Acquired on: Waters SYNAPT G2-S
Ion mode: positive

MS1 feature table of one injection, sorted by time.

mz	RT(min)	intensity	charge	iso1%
422.3833	9.68	2.1e3	-	-
760.1848	9.68	2.1e3	1	71
759.7224	9.68	2.1e3	-	-
759.2428	9.68	2.0e3	-	-
759.1763	9.68	1.7e3	-	-
761.2024	9.68	1.7e3	-	-
759.9277	9.68	1.6e3	2	98
759.0761	9.68	1.4e3	-	-
759.0329	9.68	1.3e3	-	-
676.4528	9.74	2.5e3	-	-
761.0556	9.74	1.8e3	-	-
759.1635	9.74	1.8e3	3	123
782.0531	9.74	1.4e3	-	-
760.8920	9.74	1.3e3	-	-
758.2610	9.74	9.2e2	-	-
311.2557	9.80	2.6e3	-	-
758.7975	9.80	2.1e3	-	-
760.0322	9.80	2.1e3	2	142
748.5264	9.80	1.6e3	1	51
761.1440	9.80	1.5e3	-	-
723.4883	9.80	1.5e3	-	-
759.2002	9.80	1.2e3	-	-
757.5900	9.80	1.1e3	-	-
781.4964	9.80	7.8e2	-	-
761.3333	9.80	7.0e2	-	-
760.8722	9.80	6.9e2	-	-
700.4516	9.88	3.0e3	-	-
800.5395	9.88	7.6e2	-	-
678.4675	9.94	3.1e3	-	-
282.2213	9.94	9.2e2	-	-
343.2833	10.02	9.7e2	-	-
313.2738	10.02	8.9e2	-	-
770.0596	10.08	1.4e3	-	-
264.2682	10.08	1.2e3	-	-
761.3606	10.08	4.6e2	-	-
786.5332	10.08	4.3e2	-	-
813.5389	10.22	8.3e2	-	-
382.3128	10.22	5.7e2	-	-
552.4012	10.28	3.3e3	1	24
597.4845	10.28	3.2e3	-	-
574.3822	10.28	3.0e3	-	-
828.5462	10.28	2.5e3	-	-
831.5607	10.28	2.3e3	-	-
820.5217	10.28	1.6e3	-	-
726.5586	10.28	1.6e3	-	-
844.5113	10.28	1.3e3	-	-
786.4898	10.28	1.1e3	-	-
771.5145	10.28	9.4e2	-	-
739.4602	10.28	9.1e2	-	-
787.6693	10.28	8.9e2	-	-
820.6163	10.28	8.3e2	-	-
773.5064	10.28	7.4e2	-	-
779.5421	10.28	6.2e2	-	-
794.4951	10.28	6.2e2	-	-
326.3773	10.28	3.8e2	-	-
800.6024	10.28	3.5e2	-	-
813.5170	10.28	2.9e2	-	-
848.5435	10.36	3.3e3	1	82
822.5956	10.36	1.8e3	1	48
778.4764	10.36	1.7e3	1	54
849.5383	10.36	1.4e3	-	-
828.5266	10.36	1.3e3	-	-
825.5365	10.36	6.9e2	-	-
784.4936	10.36	6.7e2	-	-
844.5455	10.36	4.5e2	-	-
846.5502	10.42	2.9e3	1	22
826.5363	10.42	2.1e3	-	-
836.5395	10.42	2.1e3	1	32
826.5133	10.42	1.5e3	-	-
794.0527	10.42	1.3e3	-	-
835.5041	10.42	1.1e3	-	-
755.5253	10.42	9.7e2	-	-
807.0662	10.42	8.4e2	-	-
815.5324	10.42	5.4e2	-	-
604.5993	10.42	4.1e2	-	-
827.5577	10.42	3.5e2	-	-
724.4440	10.50	1.5e3	-	-
836.4842	10.50	9.8e2	-	-
819.5789	10.50	9.7e2	-	-
836.5189	10.50	6.2e2	-	-
773.5152	10.50	5.4e2	-	-
747.4893	10.56	1.9e3	-	-
834.5396	10.56	1.9e3	-	-
816.5886	10.56	9.6e2	-	-
111.0920	10.56	3.8e2	-	-
744.5592	10.56	3.6e2	-	-
768.5866	10.64	3.2e3	1	47
798.5143	10.64	3.2e3	-	-
831.5708	10.64	2.3e3	2	58
788.5397	10.64	1.6e3	-	-
836.5522	10.64	6.1e2	-	-
673.5170	10.64	5.7e2	-	-
800.5408	10.69	6.2e2	-	-
835.4762	10.69	4.6e2	-	-
819.0734	10.69	4.4e2	-	-
769.5854	10.75	1.6e3	-	-
765.5089	10.75	1.1e3	-	-
626.5123	10.83	9.5e2	-	-
833.5724	10.83	8.7e2	-	-
745.4688	10.83	2.9e2	-	-
